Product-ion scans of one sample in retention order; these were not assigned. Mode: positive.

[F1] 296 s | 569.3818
| m/z | rel. int. |
|---|---|
| 567.350 | 100 |
| 567.279 | 83 |
| 139.111 | 53 |
| 123.078 | 44 |
| 566.371 | 42 |
| 153.090 | 40 |
| 125.096 | 40 |
| 381.230 | 38 |
| 249.136 | 36 |
| 261.106 | 33 |
| 317.165 | 32 |
| 223.143 | 31 |
| 245.140 | 30 |
| 409.221 | 30 |

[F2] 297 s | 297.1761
| m/z | rel. int. |
|---|---|
| 107.051 | 100 |
| 128.061 | 40 |
| 199.074 | 38 |
| 115.053 | 37 |
| 123.047 | 33 |
| 181.067 | 32 |
| 141.073 | 31 |
| 183.080 | 26 |
| 105.067 | 24 |
| 219.076 | 24 |
| 209.104 | 19 |
| 173.097 | 19 |
| 191.082 | 18 |
| 119.083 | 18 |

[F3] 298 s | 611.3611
| m/z | rel. int. |
|---|---|
| 423.200 | 100 |
| 437.213 | 68 |
| 211.093 | 51 |
| 227.127 | 30 |
| 125.096 | 24 |
| 171.102 | 24 |
| 424.205 | 20 |
| 197.078 | 19 |
| 401.213 | 18 |
| 609.313 | 17 |
| 213.111 | 15 |
| 415.238 | 13 |
| 107.085 | 13 |
| 157.087 | 12 |

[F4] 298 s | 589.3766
| m/z | rel. int. |
|---|---|
| 227.127 | 100 |
| 213.111 | 50 |
| 383.207 | 48 |
| 125.096 | 47 |
| 401.217 | 41 |
| 171.102 | 37 |
| 415.231 | 29 |
| 228.132 | 25 |
| 153.089 | 23 |
| 535.292 | 21 |
| 553.297 | 20 |
| 402.223 | 19 |
| 384.207 | 17 |
| 397.223 | 16 |

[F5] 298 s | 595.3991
| m/z | rel. int. |
|---|---|
| 593.329 | 100 |
| 351.214 | 98 |
| 407.238 | 66 |
| 377.193 | 46 |
| 209.113 | 42 |
| 133.096 | 42 |
| 152.113 | 41 |
| 349.187 | 40 |
| 267.120 | 36 |
| 439.232 | 36 |
| 181.111 | 35 |
| 379.209 | 35 |
| 221.115 | 35 |
| 147.074 | 33 |

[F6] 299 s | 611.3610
| m/z | rel. int. |
|---|---|
| 609.342 | 100 |
| 423.195 | 91 |
| 437.213 | 65 |
| 227.134 | 64 |
| 211.104 | 59 |
| 171.100 | 56 |
| 424.191 | 55 |
| 283.151 | 52 |
| 193.122 | 50 |
| 195.109 | 49 |
| 227.068 | 48 |
| 253.150 | 48 |
| 197.082 | 45 |
| 151.076 | 44 |

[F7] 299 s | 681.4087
| m/z | rel. int. |
|---|---|
| 679.461 | 100 |
| 184.074 | 71 |
| 493.243 | 68 |
| 679.329 | 58 |
| 679.357 | 39 |
| 679.398 | 35 |
| 337.241 | 32 |
| 185.080 | 30 |
| 161.127 | 30 |
| 183.095 | 29 |
| 105.069 | 28 |
| 423.272 | 27 |
| 511.255 | 26 |
| 151.071 | 25 |

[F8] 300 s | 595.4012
| m/z | rel. int. |
|---|---|
| 593.329 | 100 |
| 351.211 | 67 |
| 211.092 | 65 |
| 593.375 | 61 |
| 451.242 | 54 |
| 283.160 | 50 |
| 279.155 | 46 |
| 409.228 | 46 |
| 408.236 | 44 |
| 249.143 | 42 |
| 267.116 | 41 |
| 407.241 | 40 |
| 479.301 | 37 |
| 497.362 | 36 |

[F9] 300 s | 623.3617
| m/z | rel. int. |
|---|---|
| 435.200 | 100 |
| 211.094 | 67 |
| 209.079 | 65 |
| 437.213 | 61 |
| 621.396 | 53 |
| 436.198 | 43 |
| 227.128 | 33 |
| 267.115 | 30 |
| 169.088 | 30 |
| 621.319 | 27 |
| 363.172 | 27 |
| 171.100 | 25 |
| 97.102 | 23 |
| 187.082 | 22 |

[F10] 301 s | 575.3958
| m/z | rel. int. |
|---|---|
| 171.102 | 100 |
| 227.128 | 98 |
| 125.096 | 52 |
| 369.229 | 49 |
| 387.236 | 38 |
| 415.231 | 29 |
| 245.139 | 26 |
| 557.336 | 24 |
| 153.092 | 21 |
| 363.210 | 17 |
| 397.222 | 16 |
| 370.226 | 15 |
| 193.114 | 14 |
| 97.101 | 14 |

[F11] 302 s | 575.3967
| m/z | rel. int. |
|---|---|
| 227.127 | 100 |
| 171.102 | 90 |
| 125.096 | 51 |
| 245.138 | 36 |
| 387.237 | 34 |
| 153.090 | 27 |
| 97.100 | 26 |
| 369.228 | 26 |
| 107.086 | 26 |
| 388.240 | 21 |
| 557.334 | 18 |
| 370.231 | 17 |
| 172.105 | 15 |
| 397.219 | 15 |

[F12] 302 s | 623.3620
| m/z | rel. int. |
|---|---|
| 623.369 | 100 |
| 620.380 | 91 |
| 621.401 | 84 |
| 435.193 | 53 |
| 253.199 | 49 |
| 211.105 | 47 |
| 209.081 | 43 |
| 283.146 | 41 |
| 267.128 | 39 |
| 437.216 | 39 |
| 621.328 | 39 |
| 123.079 | 39 |
| 192.104 | 39 |
| 275.203 | 38 |

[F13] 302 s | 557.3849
| m/z | rel. int. |
|---|---|
| 171.106 | 100 |
| 167.072 | 93 |
| 173.137 | 82 |
| 227.131 | 80 |
| 119.086 | 77 |
| 445.245 | 76 |
| 503.305 | 69 |
| 121.067 | 65 |
| 555.295 | 64 |
| 555.240 | 62 |
| 463.271 | 59 |
| 132.094 | 56 |
| 227.062 | 56 |
| 107.086 | 55 |

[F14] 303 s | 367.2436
| m/z | rel. int. |
|---|---|
| 268.262 | 100 |
| 365.131 | 18 |
| 122.061 | 15 |
| 189.095 | 14 |
| 365.228 | 14 |
| 353.178 | 14 |
| 119.094 | 13 |
| 201.084 | 13 |
| 206.169 | 13 |
| 282.010 | 13 |
| 96.091 | 12 |
| 103.971 | 12 |
| 309.214 | 12 |
| 177.127 | 12 |

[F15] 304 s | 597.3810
| m/z | rel. int. |
|---|---|
| 595.344 | 100 |
| 227.124 | 30 |
| 171.093 | 28 |
| 267.117 | 26 |
| 410.228 | 24 |
| 247.176 | 24 |
| 140.991 | 23 |
| 279.157 | 23 |
| 435.269 | 23 |
| 333.186 | 20 |
| 228.752 | 20 |
| 594.346 | 20 |
| 583.317 | 19 |
| 269.052 | 19 |

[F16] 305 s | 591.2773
| m/z | rel. int. |
|---|---|
| 137.060 | 100 |
| 205.050 | 91 |
| 175.074 | 49 |
| 203.105 | 38 |
| 247.059 | 35 |
| 189.091 | 33 |
| 122.034 | 30 |
| 248.060 | 28 |
| 589.335 | 24 |
| 190.028 | 23 |
| 206.054 | 23 |
| 201.053 | 23 |
| 589.388 | 22 |
| 160.050 | 21 |

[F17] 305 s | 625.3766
| m/z | rel. int. |
|---|---|
| 437.214 | 100 |
| 211.093 | 57 |
| 438.217 | 28 |
| 415.229 | 18 |
| 171.101 | 16 |
| 227.127 | 15 |
| 212.099 | 14 |
| 249.108 | 9 |
| 623.307 | 9 |
| 125.095 | 8 |
| 623.343 | 7 |
| 439.214 | 6 |
| 153.094 | 6 |
| 97.103 | 6 |

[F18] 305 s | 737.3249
| m/z | rel. int. |
|---|---|
| 145.026 | 100 |
| 137.061 | 97 |
| 175.072 | 87 |
| 735.415 | 82 |
| 543.195 | 81 |
| 735.468 | 81 |
| 171.107 | 68 |
| 369.191 | 66 |
| 297.176 | 66 |
| 199.037 | 61 |
| 184.073 | 58 |
| 177.054 | 56 |
| 151.078 | 55 |
| 367.203 | 55 |

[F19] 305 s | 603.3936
| m/z | rel. int. |
|---|---|
| 227.128 | 100 |
| 415.233 | 64 |
| 397.221 | 62 |
| 171.101 | 58 |
| 125.097 | 43 |
| 153.091 | 34 |
| 416.238 | 20 |
| 398.222 | 18 |
| 379.212 | 17 |
| 567.314 | 16 |
| 97.102 | 13 |
| 585.325 | 13 |
| 228.131 | 13 |
| 245.137 | 11 |

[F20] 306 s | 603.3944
| m/z | rel. int. |
|---|---|
| 227.127 | 100 |
| 397.221 | 48 |
| 171.102 | 47 |
| 415.231 | 42 |
| 125.096 | 28 |
| 153.091 | 19 |
| 228.132 | 16 |
| 416.236 | 12 |
| 97.100 | 11 |
| 245.137 | 10 |
| 107.084 | 10 |
| 567.315 | 10 |
| 585.330 | 9 |
| 379.211 | 9 |

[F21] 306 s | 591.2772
| m/z | rel. int. |
|---|---|
| 137.060 | 100 |
| 205.049 | 62 |
| 589.334 | 47 |
| 175.072 | 29 |
| 203.109 | 27 |
| 189.093 | 26 |
| 589.358 | 26 |
| 105.071 | 25 |
| 160.051 | 23 |
| 417.226 | 23 |
| 589.350 | 23 |
| 588.340 | 22 |
| 171.084 | 21 |
| 151.074 | 19 |

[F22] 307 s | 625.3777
| m/z | rel. int. |
|---|---|
| 437.215 | 100 |
| 211.094 | 87 |
| 227.129 | 55 |
| 171.100 | 38 |
| 125.098 | 23 |
| 438.218 | 22 |
| 622.376 | 19 |
| 623.378 | 17 |
| 210.872 | 16 |
| 415.238 | 16 |
| 165.121 | 15 |
| 135.079 | 14 |
| 251.127 | 14 |
| 623.307 | 14 |

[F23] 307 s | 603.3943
| m/z | rel. int. |
|---|---|
| 227.128 | 100 |
| 125.096 | 66 |
| 171.101 | 61 |
| 397.221 | 61 |
| 603.390 | 47 |
| 415.232 | 37 |
| 153.089 | 30 |
| 245.135 | 26 |
| 601.367 | 22 |
| 567.314 | 20 |
| 172.106 | 19 |
| 228.133 | 19 |
| 379.205 | 19 |
| 416.232 | 16 |

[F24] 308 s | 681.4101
| m/z | rel. int. |
|---|---|
| 493.240 | 100 |
| 437.212 | 70 |
| 267.122 | 63 |
| 679.353 | 57 |
| 679.434 | 47 |
| 181.125 | 43 |
| 679.400 | 39 |
| 109.102 | 39 |
| 227.125 | 37 |
| 494.240 | 36 |
| 111.081 | 35 |
| 305.137 | 35 |
| 184.076 | 35 |
| 125.095 | 33 |

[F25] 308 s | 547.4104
| m/z | rel. int. |
|---|---|
| 545.344 | 100 |
| 319.188 | 22 |
| 447.270 | 19 |
| 301.196 | 19 |
| 227.126 | 17 |
| 363.215 | 16 |
| 532.284 | 16 |
| 109.100 | 15 |
| 530.345 | 15 |
| 357.207 | 14 |
| 245.137 | 13 |
| 261.110 | 13 |
| 347.214 | 13 |
| 69.038 | 12 |

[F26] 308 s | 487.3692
| m/z | rel. int. |
|---|---|
| 315.237 | 100 |
| 149.097 | 99 |
| 133.100 | 88 |
| 318.149 | 71 |
| 453.211 | 71 |
| 445.266 | 66 |
| 154.987 | 65 |
| 319.171 | 65 |
| 192.054 | 63 |
| 347.176 | 63 |
| 485.288 | 62 |
| 184.078 | 60 |
| 471.295 | 60 |
| 101.060 | 59 |

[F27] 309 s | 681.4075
| m/z | rel. int. |
|---|---|
| 679.385 | 100 |
| 267.119 | 97 |
| 437.219 | 78 |
| 184.073 | 69 |
| 367.207 | 69 |
| 109.103 | 61 |
| 279.147 | 59 |
| 493.235 | 56 |
| 233.117 | 54 |
| 171.100 | 53 |
| 337.230 | 51 |
| 365.131 | 50 |
| 377.194 | 47 |
| 149.061 | 46 |

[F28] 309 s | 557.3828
| m/z | rel. int. |
|---|---|
| 555.331 | 100 |
| 227.128 | 98 |
| 555.272 | 71 |
| 335.215 | 68 |
| 445.259 | 60 |
| 329.170 | 60 |
| 333.200 | 58 |
| 503.308 | 58 |
| 165.091 | 56 |
| 540.343 | 56 |
| 275.200 | 52 |
| 234.172 | 52 |
| 217.088 | 51 |
| 149.096 | 50 |

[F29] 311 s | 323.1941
| m/z | rel. int. |
|---|---|
| 161.060 | 100 |
| 176.083 | 73 |
| 131.047 | 56 |
| 133.065 | 54 |
| 105.070 | 50 |
| 118.038 | 43 |
| 108.054 | 38 |
| 128.066 | 38 |
| 151.075 | 37 |
| 152.062 | 37 |
| 165.066 | 37 |
| 117.071 | 37 |
| 171.079 | 33 |
| 116.059 | 33 |

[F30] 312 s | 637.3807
| m/z | rel. int. |
|---|---|
| 635.366 | 100 |
| 635.416 | 69 |
| 251.125 | 55 |
| 293.185 | 54 |
| 581.246 | 51 |
| 637.390 | 51 |
| 437.212 | 47 |
| 295.182 | 46 |
| 119.084 | 44 |
| 149.095 | 40 |
| 259.168 | 40 |
| 351.193 | 39 |
| 321.201 | 39 |
| 382.221 | 38 |

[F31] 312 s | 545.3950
| m/z | rel. int. |
|---|---|
| 543.331 | 100 |
| 530.344 | 56 |
| 279.160 | 50 |
| 373.247 | 44 |
| 489.310 | 42 |
| 429.258 | 42 |
| 191.107 | 40 |
| 173.083 | 39 |
| 531.351 | 35 |
| 143.089 | 35 |
| 321.217 | 35 |
| 333.203 | 34 |
| 363.220 | 34 |
| 261.149 | 34 |

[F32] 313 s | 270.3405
| m/z | rel. int. |
|---|---|
| 158.191 | 100 |
| 156.181 | 23 |
| 117.069 | 22 |
| 148.140 | 22 |
| 201.806 | 21 |
| 107.087 | 20 |
| 144.080 | 19 |
| 195.078 | 19 |
| 111.080 | 18 |
| 191.096 | 17 |
| 180.131 | 17 |
| 252.014 | 17 |
| 158.092 | 16 |
| 171.080 | 15 |

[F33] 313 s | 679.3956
| m/z | rel. int. |
|---|---|
| 677.380 | 100 |
| 679.392 | 95 |
| 193.086 | 80 |
| 147.118 | 65 |
| 676.361 | 64 |
| 191.100 | 59 |
| 437.208 | 52 |
| 184.077 | 51 |
| 193.116 | 51 |
| 293.185 | 49 |
| 339.255 | 49 |
| 676.390 | 47 |
| 677.298 | 47 |
| 347.160 | 46 |

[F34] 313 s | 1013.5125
| m/z | rel. int. |
|---|---|
| 953.398 | 100 |
| 954.415 | 97 |
| 833.365 | 86 |
| 169.100 | 85 |
| 894.392 | 63 |
| 143.085 | 62 |
| 161.098 | 62 |
| 115.051 | 58 |
| 957.419 | 58 |
| 309.201 | 55 |
| 563.332 | 53 |
| 391.224 | 53 |
| 653.301 | 53 |
| 521.306 | 52 |

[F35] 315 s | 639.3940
| m/z | rel. int. |
|---|---|
| 451.231 | 100 |
| 452.235 | 47 |
| 437.212 | 47 |
| 637.388 | 43 |
| 637.338 | 42 |
| 211.093 | 39 |
| 189.092 | 37 |
| 438.212 | 33 |
| 329.169 | 30 |
| 225.110 | 28 |
| 212.103 | 27 |
| 227.125 | 27 |
| 185.113 | 23 |
| 175.101 | 23 |

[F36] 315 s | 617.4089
| m/z | rel. int. |
|---|---|
| 227.128 | 100 |
| 139.111 | 62 |
| 228.128 | 56 |
| 241.144 | 44 |
| 171.102 | 43 |
| 415.233 | 39 |
| 185.118 | 38 |
| 411.240 | 36 |
| 429.250 | 36 |
| 125.096 | 34 |
| 153.092 | 33 |
| 203.130 | 30 |
| 393.234 | 30 |
| 277.175 | 28 |

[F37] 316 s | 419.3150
| m/z | rel. int. |
|---|---|
| 417.255 | 100 |
| 401.271 | 96 |
| 402.285 | 93 |
| 91.055 | 85 |
| 265.074 | 85 |
| 129.148 | 83 |
| 162.097 | 83 |
| 184.070 | 81 |
| 251.123 | 78 |
| 108.992 | 76 |
| 162.196 | 76 |
| 111.059 | 75 |
| 195.056 | 74 |
| 175.098 | 72 |

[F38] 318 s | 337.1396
| m/z | rel. int. |
|---|---|
| 105.033 | 100 |
| 160.992 | 96 |
| 147.084 | 68 |
| 149.060 | 63 |
| 156.964 | 41 |
| 191.124 | 39 |
| 169.101 | 38 |
| 107.074 | 36 |
| 161.996 | 36 |
| 121.101 | 36 |
| 121.156 | 36 |
| 126.133 | 36 |
| 143.084 | 35 |
| 213.040 | 35 |

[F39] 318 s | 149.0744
| m/z | rel. int. |
|---|---|
| 105.033 | 100 |
| 106.038 | 22 |
| 99.908 | 6 |
| 110.946 | 5 |
| 102.922 | 5 |
| 96.003 | 5 |
| 105.006 | 5 |
| 50.896 | 5 |
| 136.123 | 5 |
| 93.951 | 4 |
| 104.912 | 3 |

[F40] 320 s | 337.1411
| m/z | rel. int. |
|---|---|
| 105.034 | 100 |
| 160.990 | 88 |
| 179.002 | 44 |
| 149.062 | 40 |
| 161.993 | 30 |
| 106.040 | 30 |
| 148.993 | 29 |
| 215.068 | 28 |
| 119.987 | 27 |
| 123.025 | 26 |
| 197.006 | 26 |
| 217.164 | 26 |
| 166.990 | 26 |
| 179.041 | 26 |

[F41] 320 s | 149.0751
| m/z | rel. int. |
|---|---|
| 105.035 | 100 |
| 106.036 | 15 |
| 71.900 | 7 |
| 105.013 | 7 |
| 87.909 | 6 |
| 95.904 | 6 |
| 63.907 | 5 |
| 129.080 | 5 |
| 71.944 | 5 |
| 52.940 | 5 |
| 74.900 | 5 |
| 76.975 | 4 |
| 82.038 | 3 |

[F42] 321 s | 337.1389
| m/z | rel. int. |
|---|---|
| 90.911 | 100 |
| 121.094 | 98 |
| 147.975 | 96 |
| 153.057 | 92 |
| 92.054 | 91 |
| 178.997 | 89 |
| 210.087 | 89 |
| 120.079 | 87 |
| 160.996 | 87 |
| 206.029 | 87 |
| 229.111 | 87 |
| 105.032 | 85 |
| 280.969 | 85 |
| 335.166 | 83 |

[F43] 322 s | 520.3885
| m/z | rel. int. |
|---|---|
| 184.073 | 100 |
| 124.998 | 21 |
| 337.110 | 14 |
| 517.315 | 13 |
| 185.079 | 12 |
| 301.138 | 10 |
| 107.087 | 10 |
| 275.123 | 10 |
| 109.099 | 10 |
| 518.301 | 10 |
| 338.112 | 9 |
| 98.981 | 9 |
| 127.007 | 9 |
| 334.202 | 9 |

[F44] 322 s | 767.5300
| m/z | rel. int. |
|---|---|
| 579.348 | 100 |
| 353.224 | 29 |
| 437.217 | 24 |
| 353.180 | 23 |
| 125.097 | 22 |
| 281.129 | 16 |
| 335.218 | 16 |
| 159.118 | 16 |
| 209.119 | 16 |
| 227.127 | 16 |
| 765.442 | 16 |
| 337.111 | 15 |
| 655.417 | 15 |
| 319.072 | 15 |

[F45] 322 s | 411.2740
| m/z | rel. int. |
|---|---|
| 189.024 | 100 |
| 171.121 | 92 |
| 176.105 | 90 |
| 217.047 | 90 |
| 351.171 | 90 |
| 121.068 | 87 |
| 133.066 | 85 |
| 154.072 | 85 |
| 231.080 | 85 |
| 201.123 | 84 |
| 91.065 | 82 |
| 142.982 | 82 |
| 270.151 | 82 |
| 95.107 | 80 |

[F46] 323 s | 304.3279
| m/z | rel. int. |
|---|---|
| 212.237 | 100 |
| 91.055 | 35 |
| 234.147 | 13 |
| 156.086 | 12 |
| 85.895 | 12 |
| 278.153 | 12 |
| 215.197 | 12 |
| 290.122 | 12 |
| 302.278 | 12 |
| 168.060 | 11 |
| 175.923 | 11 |
| 212.270 | 11 |
| 94.941 | 11 |
| 107.083 | 11 |

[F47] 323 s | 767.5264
| m/z | rel. int. |
|---|---|
| 353.226 | 100 |
| 579.352 | 74 |
| 763.433 | 60 |
| 335.216 | 46 |
| 765.443 | 44 |
| 580.364 | 43 |
| 219.112 | 42 |
| 211.095 | 41 |
| 253.153 | 39 |
| 595.310 | 37 |
| 139.114 | 35 |
| 227.132 | 35 |
| 125.097 | 32 |
| 764.461 | 32 |

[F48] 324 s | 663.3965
| m/z | rel. int. |
|---|---|
| 249.107 | 100 |
| 663.401 | 45 |
| 661.408 | 41 |
| 660.379 | 33 |
| 250.127 | 32 |
| 349.201 | 28 |
| 476.235 | 28 |
| 171.108 | 26 |
| 335.221 | 25 |
| 121.103 | 25 |
| 351.207 | 24 |
| 419.179 | 24 |
| 211.095 | 24 |
| 241.164 | 23 |

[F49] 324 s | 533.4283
| m/z | rel. int. |
|---|---|
| 531.366 | 100 |
| 133.100 | 28 |
| 475.322 | 21 |
| 349.195 | 19 |
| 359.217 | 17 |
| 110.085 | 16 |
| 130.864 | 16 |
| 359.888 | 16 |
| 159.081 | 15 |
| 293.172 | 15 |
| 89.100 | 15 |
| 119.082 | 15 |
| 279.183 | 15 |
| 267.209 | 15 |

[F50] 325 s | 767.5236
| m/z | rel. int. |
|---|---|
| 579.353 | 100 |
| 765.446 | 88 |
| 105.067 | 83 |
| 764.458 | 80 |
| 333.209 | 77 |
| 175.113 | 76 |
| 151.039 | 65 |
| 579.317 | 59 |
| 512.327 | 59 |
| 227.133 | 56 |
| 453.273 | 56 |
| 577.335 | 56 |
| 161.061 | 52 |
| 367.206 | 52 |

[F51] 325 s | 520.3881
| m/z | rel. int. |
|---|---|
| 184.073 | 100 |
| 125.000 | 32 |
| 104.107 | 23 |
| 185.078 | 9 |
| 166.067 | 8 |
| 337.264 | 7 |
| 502.333 | 6 |
| 518.327 | 5 |
| 301.136 | 5 |
| 337.290 | 5 |
| 307.161 | 5 |
| 517.299 | 4 |
| 363.210 | 4 |
| 333.201 | 4 |

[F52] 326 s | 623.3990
| m/z | rel. int. |
|---|---|
| 435.235 | 100 |
| 621.417 | 69 |
| 211.093 | 65 |
| 621.347 | 54 |
| 337.100 | 51 |
| 437.213 | 44 |
| 307.152 | 41 |
| 361.217 | 41 |
| 436.242 | 41 |
| 133.109 | 40 |
| 349.200 | 37 |
| 335.193 | 36 |
| 165.091 | 36 |
| 331.186 | 36 |

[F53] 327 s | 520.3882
| m/z | rel. int. |
|---|---|
| 184.073 | 100 |
| 125.000 | 33 |
| 104.107 | 22 |
| 166.061 | 10 |
| 98.986 | 8 |
| 517.302 | 8 |
| 185.074 | 8 |
| 337.276 | 7 |
| 362.215 | 6 |
| 502.343 | 6 |
| 173.135 | 6 |
| 125.101 | 5 |
| 417.218 | 5 |
| 518.351 | 5 |

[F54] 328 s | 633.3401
| m/z | rel. int. |
|---|---|
| 320.141 | 100 |
| 321.166 | 98 |
| 633.347 | 96 |
| 631.413 | 91 |
| 630.392 | 63 |
| 319.195 | 54 |
| 321.134 | 54 |
| 393.212 | 53 |
| 247.070 | 52 |
| 394.217 | 52 |
| 137.056 | 51 |
| 337.243 | 51 |
| 379.264 | 51 |
| 631.366 | 51 |

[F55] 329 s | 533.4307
| m/z | rel. int. |
|---|---|
| 531.363 | 100 |
| 317.169 | 21 |
| 531.294 | 20 |
| 530.357 | 17 |
| 291.203 | 11 |
| 307.150 | 11 |
| 433.295 | 11 |
| 109.103 | 10 |
| 279.194 | 10 |
| 343.189 | 9 |
| 299.177 | 9 |
| 279.124 | 9 |
| 199.078 | 9 |
| 345.249 | 9 |

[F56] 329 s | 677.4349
| m/z | rel. int. |
|---|---|
| 515.311 | 100 |
| 279.154 | 61 |
| 675.391 | 59 |
| 674.415 | 53 |
| 675.419 | 51 |
| 167.080 | 50 |
| 463.263 | 49 |
| 267.160 | 47 |
| 517.305 | 47 |
| 189.127 | 46 |
| 337.107 | 44 |
| 264.146 | 43 |
| 365.133 | 42 |
| 427.270 | 40 |

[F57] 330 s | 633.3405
| m/z | rel. int. |
|---|---|
| 631.410 | 100 |
| 631.352 | 85 |
| 319.234 | 54 |
| 161.132 | 53 |
| 295.170 | 52 |
| 337.100 | 50 |
| 320.141 | 49 |
| 277.142 | 47 |
| 351.211 | 45 |
| 511.264 | 45 |
| 245.111 | 44 |
| 407.176 | 44 |
| 321.169 | 43 |
| 631.268 | 43 |

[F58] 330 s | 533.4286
| m/z | rel. int. |
|---|---|
| 531.361 | 100 |
| 107.087 | 12 |
| 317.168 | 11 |
| 165.090 | 10 |
| 227.122 | 10 |
| 419.205 | 9 |
| 191.109 | 8 |
| 95.086 | 8 |
| 526.009 | 8 |
| 125.128 | 8 |
| 278.223 | 8 |
| 387.272 | 8 |
| 267.118 | 7 |
| 400.341 | 7 |

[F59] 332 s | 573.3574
| m/z | rel. int. |
|---|---|
| 313.275 | 100 |
| 314.272 | 28 |
| 361.201 | 17 |
| 275.132 | 17 |
| 155.014 | 16 |
| 337.106 | 14 |
| 98.984 | 14 |
| 245.132 | 14 |
| 571.358 | 12 |
| 221.120 | 12 |
| 219.097 | 12 |
| 108.056 | 11 |
| 261.040 | 11 |
| 377.194 | 11 |

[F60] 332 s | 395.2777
| m/z | rel. int. |
|---|---|
| 296.296 | 100 |
| 125.064 | 14 |
| 377.241 | 13 |
| 65.084 | 13 |
| 216.766 | 13 |
| 274.151 | 13 |
| 313.206 | 13 |
| 155.029 | 13 |
| 338.231 | 13 |
| 123.109 | 12 |
| 151.071 | 12 |
| 291.170 | 12 |
| 114.947 | 12 |
| 154.114 | 12 |

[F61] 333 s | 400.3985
| m/z | rel. int. |
|---|---|
| 296.295 | 100 |
| 297.299 | 25 |
| 142.837 | 5 |
| 121.102 | 4 |
| 153.996 | 4 |
| 176.842 | 4 |
| 156.078 | 4 |
| 227.140 | 3 |
| 281.006 | 3 |
| 143.853 | 3 |
| 95.088 | 3 |
| 174.139 | 3 |
| 298.321 | 3 |
| 227.056 | 3 |

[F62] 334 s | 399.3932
| m/z | rel. int. |
|---|---|
| 296.294 | 100 |
| 297.296 | 33 |
| 239.237 | 14 |
| 165.129 | 13 |
| 159.119 | 11 |
| 100.113 | 10 |
| 98.066 | 10 |
| 281.166 | 10 |
| 96.091 | 9 |
| 249.111 | 9 |
| 255.015 | 9 |
| 298.305 | 9 |
| 263.161 | 9 |
| 268.331 | 8 |

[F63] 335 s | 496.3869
| m/z | rel. int. |
|---|---|
| 184.073 | 100 |
| 125.000 | 28 |
| 104.107 | 16 |
| 478.331 | 10 |
| 166.060 | 9 |
| 185.079 | 6 |
| 313.274 | 4 |
| 479.316 | 4 |
| 98.982 | 4 |
| 371.270 | 4 |
| 105.108 | 4 |
| 293.217 | 3 |
| 480.336 | 3 |
| 456.718 | 3 |

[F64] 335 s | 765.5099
| m/z | rel. int. |
|---|---|
| 351.212 | 100 |
| 763.408 | 96 |
| 211.093 | 84 |
| 245.139 | 75 |
| 437.216 | 71 |
| 459.274 | 68 |
| 577.338 | 68 |
| 125.098 | 65 |
| 233.073 | 59 |
| 305.129 | 57 |
| 435.256 | 57 |
| 155.107 | 55 |
| 317.163 | 55 |
| 763.363 | 55 |

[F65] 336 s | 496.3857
| m/z | rel. int. |
|---|---|
| 184.073 | 100 |
| 125.000 | 31 |
| 104.107 | 17 |
| 185.078 | 8 |
| 478.331 | 7 |
| 258.110 | 7 |
| 166.062 | 6 |
| 313.276 | 5 |
| 98.984 | 5 |
| 479.330 | 5 |
| 105.110 | 3 |
| 314.273 | 3 |
| 126.000 | 2 |
| 209.053 | 2 |

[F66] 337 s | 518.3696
| m/z | rel. int. |
|---|---|
| 459.249 | 100 |
| 516.275 | 24 |
| 104.105 | 21 |
| 515.362 | 18 |
| 185.126 | 17 |
| 515.298 | 16 |
| 191.104 | 15 |
| 460.254 | 15 |
| 516.370 | 15 |
| 229.086 | 15 |
| 313.273 | 14 |
| 239.114 | 13 |
| 184.067 | 13 |
| 313.227 | 13 |

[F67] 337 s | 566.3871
| m/z | rel. int. |
|---|---|
| 563.351 | 100 |
| 564.352 | 65 |
| 293.208 | 62 |
| 294.216 | 36 |
| 421.246 | 33 |
| 171.099 | 33 |
| 377.226 | 29 |
| 367.266 | 28 |
| 347.168 | 27 |
| 423.263 | 27 |
| 262.104 | 27 |
| 177.125 | 26 |
| 448.272 | 26 |
| 313.167 | 26 |

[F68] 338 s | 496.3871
| m/z | rel. int. |
|---|---|
| 184.074 | 100 |
| 125.000 | 33 |
| 104.107 | 18 |
| 313.266 | 14 |
| 107.087 | 7 |
| 478.329 | 7 |
| 98.985 | 7 |
| 185.078 | 7 |
| 166.063 | 6 |
| 199.036 | 5 |
| 277.184 | 5 |
| 479.336 | 5 |
| 419.266 | 5 |
| 163.016 | 4 |

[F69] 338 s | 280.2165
| m/z | rel. int. |
|---|---|
| 224.128 | 100 |
| 150.091 | 44 |
| 195.088 | 38 |
| 152.106 | 29 |
| 108.080 | 23 |
| 225.133 | 22 |
| 151.107 | 20 |
| 110.094 | 15 |
| 194.077 | 10 |
| 95.076 | 8 |
| 131.071 | 8 |
| 207.181 | 8 |
| 134.101 | 8 |
| 149.025 | 8 |

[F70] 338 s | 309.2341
| m/z | rel. int. |
|---|---|
| 165.091 | 100 |
| 108.021 | 29 |
| 193.121 | 20 |
| 245.193 | 18 |
| 109.027 | 15 |
| 243.213 | 15 |
| 105.033 | 14 |
| 131.926 | 14 |
| 74.092 | 13 |
| 195.034 | 12 |
| 235.176 | 12 |
| 88.883 | 12 |
| 107.087 | 11 |
| 191.143 | 11 |

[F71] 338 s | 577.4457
| m/z | rel. int. |
|---|---|
| 575.362 | 100 |
| 575.347 | 89 |
| 249.152 | 79 |
| 167.087 | 56 |
| 575.332 | 50 |
| 419.235 | 49 |
| 207.102 | 47 |
| 404.242 | 44 |
| 211.074 | 43 |
| 267.155 | 42 |
| 257.176 | 41 |
| 261.105 | 41 |
| 350.199 | 40 |
| 303.150 | 40 |

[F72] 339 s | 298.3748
| m/z | rel. int. |
|---|---|
| 186.222 | 100 |
| 158.193 | 73 |
| 187.228 | 57 |
| 131.110 | 44 |
| 221.127 | 44 |
| 175.009 | 43 |
| 144.080 | 41 |
| 184.205 | 38 |
| 207.218 | 38 |
| 245.070 | 38 |
| 289.148 | 38 |
| 159.192 | 37 |
| 78.057 | 36 |
| 104.059 | 30 |

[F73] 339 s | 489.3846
| m/z | rel. int. |
|---|---|
| 487.318 | 100 |
| 453.322 | 66 |
| 107.088 | 56 |
| 136.116 | 51 |
| 119.091 | 50 |
| 245.067 | 49 |
| 461.753 | 47 |
| 93.072 | 46 |
| 233.090 | 46 |
| 262.105 | 46 |
| 329.064 | 46 |
| 252.131 | 45 |
| 167.083 | 44 |
| 381.107 | 44 |

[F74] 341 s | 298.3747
| m/z | rel. int. |
|---|---|
| 186.222 | 100 |
| 158.191 | 82 |
| 187.229 | 54 |
| 184.204 | 34 |
| 235.198 | 32 |
| 271.111 | 32 |
| 91.003 | 31 |
| 105.074 | 28 |
| 253.079 | 26 |
| 107.087 | 25 |
| 246.305 | 25 |
| 199.101 | 23 |
| 159.182 | 22 |
| 211.147 | 22 |

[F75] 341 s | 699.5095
| m/z | rel. int. |
|---|---|
| 511.336 | 100 |
| 697.479 | 69 |
| 697.404 | 69 |
| 681.444 | 64 |
| 512.339 | 64 |
| 696.417 | 46 |
| 369.228 | 35 |
| 135.116 | 33 |
| 355.156 | 33 |
| 293.207 | 31 |
| 447.269 | 30 |
| 513.349 | 30 |
| 175.114 | 29 |
| 121.103 | 28 |

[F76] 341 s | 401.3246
| m/z | rel. int. |
|---|---|
| 283.264 | 100 |
| 284.260 | 59 |
| 293.142 | 19 |
| 138.056 | 19 |
| 158.062 | 19 |
| 384.725 | 19 |
| 118.143 | 18 |
| 124.968 | 18 |
| 149.054 | 18 |
| 325.201 | 18 |
| 141.089 | 18 |
| 119.085 | 17 |
| 189.057 | 16 |
| 289.172 | 16 |

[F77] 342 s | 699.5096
| m/z | rel. int. |
|---|---|
| 511.335 | 100 |
| 697.427 | 98 |
| 393.216 | 59 |
| 245.120 | 40 |
| 406.260 | 38 |
| 121.101 | 37 |
| 494.332 | 37 |
| 387.233 | 35 |
| 697.348 | 34 |
| 493.327 | 34 |
| 605.346 | 32 |
| 643.380 | 31 |
| 156.145 | 30 |
| 594.354 | 29 |

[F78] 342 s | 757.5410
| m/z | rel. int. |
|---|---|
| 755.469 | 100 |
| 415.245 | 64 |
| 417.261 | 55 |
| 227.128 | 53 |
| 754.411 | 53 |
| 245.148 | 48 |
| 397.232 | 43 |
| 461.285 | 41 |
| 447.260 | 41 |
| 251.172 | 40 |
| 455.233 | 39 |
| 589.356 | 39 |
| 721.438 | 39 |
| 636.807 | 39 |

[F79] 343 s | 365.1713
| m/z | rel. int. |
|---|---|
| 163.081 | 100 |
| 105.034 | 75 |
| 363.234 | 69 |
| 237.028 | 67 |
| 122.066 | 63 |
| 225.155 | 63 |
| 260.183 | 63 |
| 171.111 | 61 |
| 207.098 | 61 |
| 95.080 | 59 |
| 226.141 | 59 |
| 218.095 | 58 |
| 243.116 | 56 |
| 98.096 | 53 |

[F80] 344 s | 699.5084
| m/z | rel. int. |
|---|---|
| 511.344 | 100 |
| 365.133 | 89 |
| 697.423 | 55 |
| 358.211 | 52 |
| 679.363 | 48 |
| 361.198 | 46 |
| 681.428 | 46 |
| 107.087 | 44 |
| 119.092 | 43 |
| 204.076 | 42 |
| 513.345 | 42 |
| 85.121 | 41 |
| 171.108 | 41 |
| 201.160 | 40 |

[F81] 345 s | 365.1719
| m/z | rel. int. |
|---|---|
| 105.035 | 100 |
| 136.111 | 82 |
| 135.081 | 74 |
| 327.751 | 74 |
| 105.004 | 71 |
| 305.213 | 69 |
| 317.657 | 69 |
| 143.018 | 66 |
| 319.190 | 66 |
| 144.085 | 65 |
| 163.086 | 65 |
| 131.085 | 64 |
| 216.020 | 64 |
| 116.060 | 62 |

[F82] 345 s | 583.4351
| m/z | rel. int. |
|---|---|
| 581.366 | 100 |
| 580.365 | 20 |
| 365.136 | 14 |
| 125.097 | 14 |
| 267.193 | 13 |
| 243.118 | 12 |
| 305.165 | 11 |
| 204.115 | 11 |
| 221.230 | 11 |
| 243.146 | 10 |
| 253.148 | 10 |
| 337.233 | 10 |
| 241.145 | 10 |
| 317.168 | 10 |

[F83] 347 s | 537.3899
| m/z | rel. int. |
|---|---|
| 535.335 | 100 |
| 275.202 | 86 |
| 173.132 | 67 |
| 347.221 | 65 |
| 519.325 | 61 |
| 267.154 | 59 |
| 159.117 | 58 |
| 131.087 | 53 |
| 431.276 | 52 |
| 115.000 | 51 |
| 262.253 | 48 |
| 261.191 | 46 |
| 534.370 | 46 |
| 419.195 | 45 |

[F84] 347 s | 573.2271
| m/z | rel. int. |
|---|---|
| 233.082 | 100 |
| 381.092 | 84 |
| 109.100 | 44 |
| 105.032 | 43 |
| 417.220 | 42 |
| 571.373 | 42 |
| 419.220 | 37 |
| 317.207 | 33 |
| 425.120 | 33 |
| 431.236 | 33 |
| 271.134 | 32 |
| 277.152 | 32 |
| 559.319 | 32 |
| 571.444 | 32 |

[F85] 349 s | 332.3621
| m/z | rel. int. |
|---|---|
| 240.270 | 100 |
| 91.055 | 46 |
| 241.269 | 27 |
| 169.013 | 15 |
| 105.090 | 14 |
| 184.940 | 13 |
| 212.240 | 13 |
| 238.248 | 13 |
| 302.212 | 12 |
| 72.037 | 12 |
| 222.228 | 12 |
| 72.934 | 11 |
| 185.099 | 11 |
| 227.200 | 11 |

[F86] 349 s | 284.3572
| m/z | rel. int. |
|---|---|
| 199.075 | 100 |
| 158.941 | 78 |
| 182.157 | 78 |
| 154.060 | 76 |
| 226.003 | 70 |
| 169.119 | 66 |
| 214.113 | 66 |
| 215.208 | 66 |
| 242.186 | 66 |
| 113.055 | 64 |
| 170.129 | 64 |
| 141.136 | 63 |
| 270.113 | 63 |
| 224.117 | 60 |

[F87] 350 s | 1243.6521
| m/z | rel. int. |
|---|---|
| 1184.515 | 100 |
| 408.234 | 81 |
| 723.451 | 72 |
| 327.193 | 71 |
| 233.149 | 69 |
| 164.081 | 68 |
| 1241.581 | 68 |
| 583.384 | 67 |
| 133.080 | 66 |
| 257.185 | 64 |
| 100.077 | 63 |
| 200.118 | 62 |
| 427.235 | 62 |
| 1183.493 | 62 |

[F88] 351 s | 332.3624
| m/z | rel. int. |
|---|---|
| 240.269 | 100 |
| 91.056 | 23 |
| 119.085 | 12 |
| 225.883 | 12 |
| 255.139 | 12 |
| 173.133 | 12 |
| 178.998 | 12 |
| 244.737 | 12 |
| 109.057 | 11 |
| 128.072 | 11 |
| 241.274 | 11 |
| 105.037 | 11 |
| 161.002 | 11 |
| 237.153 | 10 |

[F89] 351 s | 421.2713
| m/z | rel. int. |
|---|---|
| 321.143 | 100 |
| 221.057 | 24 |
| 146.985 | 21 |
| 127.059 | 17 |
| 263.180 | 17 |
| 199.028 | 16 |
| 105.073 | 16 |
| 135.092 | 16 |
| 185.134 | 16 |
| 203.047 | 16 |
| 115.055 | 16 |
| 400.429 | 16 |
| 137.071 | 15 |
| 141.105 | 15 |

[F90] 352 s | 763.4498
| m/z | rel. int. |
|---|---|
| 421.232 | 100 |
| 422.236 | 25 |
| 321.143 | 22 |
| 146.981 | 14 |
| 365.136 | 11 |
| 221.053 | 10 |
| 423.264 | 6 |
| 423.238 | 4 |
| 322.146 | 4 |
| 203.043 | 3 |
| 323.147 | 2 |
| 366.139 | 2 |
| 761.493 | 2 |
| 181.125 | 2 |

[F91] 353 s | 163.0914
| m/z | rel. int. |
|---|---|
| 105.034 | 100 |
| 106.048 | 19 |
| 97.973 | 11 |
| 109.050 | 10 |
| 63.031 | 9 |
| 116.064 | 8 |

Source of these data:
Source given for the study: LapTop
Instrument: maXis
Study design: 47 runs from 96-well plate positions, measured on a maXis instrument.
Project: LapTop v2
MassIVE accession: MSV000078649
